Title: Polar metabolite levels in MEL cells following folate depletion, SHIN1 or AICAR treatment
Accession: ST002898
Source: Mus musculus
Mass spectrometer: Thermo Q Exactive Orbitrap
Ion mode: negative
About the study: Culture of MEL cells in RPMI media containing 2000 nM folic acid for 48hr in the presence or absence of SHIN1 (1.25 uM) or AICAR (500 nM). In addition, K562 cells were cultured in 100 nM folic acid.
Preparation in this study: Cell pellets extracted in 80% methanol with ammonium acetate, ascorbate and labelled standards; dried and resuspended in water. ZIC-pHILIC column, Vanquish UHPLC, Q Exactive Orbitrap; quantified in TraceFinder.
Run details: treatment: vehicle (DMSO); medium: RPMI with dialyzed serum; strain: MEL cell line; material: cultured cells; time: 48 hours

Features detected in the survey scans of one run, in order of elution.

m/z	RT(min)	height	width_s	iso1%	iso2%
393.374	1.69	6.7e4	13	-	-
365.342	1.71	2.1e5	14	27	-
367.358	1.71	1.7e5	13	27	-
697.293	1.71	1.5e5	10	38	-
712.295	1.71	1.1e5	9	37	-
713.011	1.71	9.6e4	9	-	-
800.991	1.71	8.1e4	9	-	-
365.737	1.71	8.1e4	13	58	-
425.257	1.71	7.5e4	12	-	-
873.552	1.71	6.9e4	17	59	-
339.200	1.74	6.1e5	13	25	-
381.231	1.74	1.3e5	13	-	-
788.549	1.74	1.0e5	29	-	-
656.232	1.74	7.6e4	10	-	-
293.176	1.76	8.6e5	42	-	-
353.200	1.76	6.1e5	12	19	10
764.524	1.76	4.8e5	17	-	-
397.226	1.76	3.7e5	12	19	-
738.511	1.76	3.4e5	17	40	27
313.078	1.76	2.6e5	16	-	-
337.205	1.76	2.3e5	13	16	-
441.252	1.76	1.9e5	13	32	-
722.515	1.76	1.8e5	19	51	-
866.559	1.76	1.3e5	14	50	-
892.572	1.76	1.1e5	14	54	-
485.278	1.76	9.1e4	13	-	-
737.498	1.76	8.6e4	14	-	-
894.588	1.76	8.0e4	14	56	-
778.527	1.76	7.5e4	19	53	-
421.226	1.76	6.3e4	13	-	-
336.327	1.78	7.2e5	13	27	-
297.153	1.78	5.7e5	10	17	6
790.526	1.78	5.7e5	14	41	-
435.957	1.78	4.1e5	10	11	-
253.217	1.78	3.4e5	20	17	-
844.575	1.78	3.4e5	17	50	-
536.504	1.78	3.3e5	13	40	-
863.568	1.78	3.2e5	20	-	-
343.321	1.78	3.1e5	13	21	-
766.530	1.78	2.9e5	27	-	-
389.327	1.78	2.4e5	16	31	-
644.600	1.78	2.4e5	14	55	-
816.542	1.78	2.1e5	14	46	-
842.559	1.78	2.0e5	14	60	-
868.574	1.78	1.9e5	16	52	-
806.557	1.78	1.7e5	29	56	-
291.199	1.78	1.5e5	12	-	-
689.477	1.78	1.3e5	14	46	-
79.957	1.78	1.3e5	6	-	-
832.573	1.78	1.3e5	35	41	-
275.168	1.78	1.3e5	12	-	-
840.543	1.78	1.2e5	13	53	-
870.590	1.78	1.1e5	22	44	29
640.401	1.78	1.0e5	10	-	-
767.544	1.78	1.0e5	13	-	-
279.233	1.78	1.0e5	14	-	-
750.548	1.78	9.8e4	42	48	-
671.466	1.78	9.6e4	14	56	-
890.589	1.78	9.4e4	20	30	-
776.555	1.78	9.1e4	16	-	-
564.536	1.78	8.8e4	12	-	-
74.737	1.78	8.5e4	7	-	-
698.515	1.78	7.9e4	29	-	-
303.233	1.78	7.7e4	23	-	-
509.287	1.78	7.3e4	10	-	-
697.482	1.78	7.0e4	14	55	-
305.215	1.78	6.8e4	9	-	-
645.451	1.78	6.6e4	26	-	-
661.445	1.78	6.3e4	13	-	-
646.615	1.81	4.0e5	30	49	13
778.564	1.81	3.0e5	33	45	-
341.306	1.81	2.9e5	14	25	-
277.184	1.81	2.5e5	10	-	-
714.510	1.81	1.5e5	14	37	-
716.526	1.81	1.3e5	46	-	-
618.585	1.81	1.3e5	13	36	-
339.163	1.81	1.2e5	10	-	-
388.155	1.81	1.1e5	13	-	-
804.542	1.81	1.0e5	14	43	-
571.166	1.81	9.4e4	13	-	-
699.495	1.81	9.3e4	12	41	-
327.163	1.81	8.7e4	9	-	-
329.191	1.81	7.5e4	17	-	-
341.179	1.81	7.1e4	13	-	-
267.232	1.81	6.9e4	14	-	-
280.952	1.83	6.4e5	7	-	-
315.290	1.83	6.4e5	14	20	-
369.980	1.83	4.1e5	9	-	-
804.579	1.83	2.2e5	38	51	-
218.986	1.83	2.2e5	10	-	-
390.239	1.83	1.9e5	13	23	-
241.217	1.83	1.8e5	12	-	-
196.984	1.83	1.7e5	13	-	-
325.147	1.83	1.4e5	9	-	-
243.123	1.83	1.2e5	12	-	-
724.531	1.83	1.0e5	27	43	-
280.264	1.83	1.0e5	13	-	-
269.248	1.83	9.3e4	14	-	-
742.541	1.83	9.0e4	33	52	-
632.600	1.83	8.1e4	22	45	-
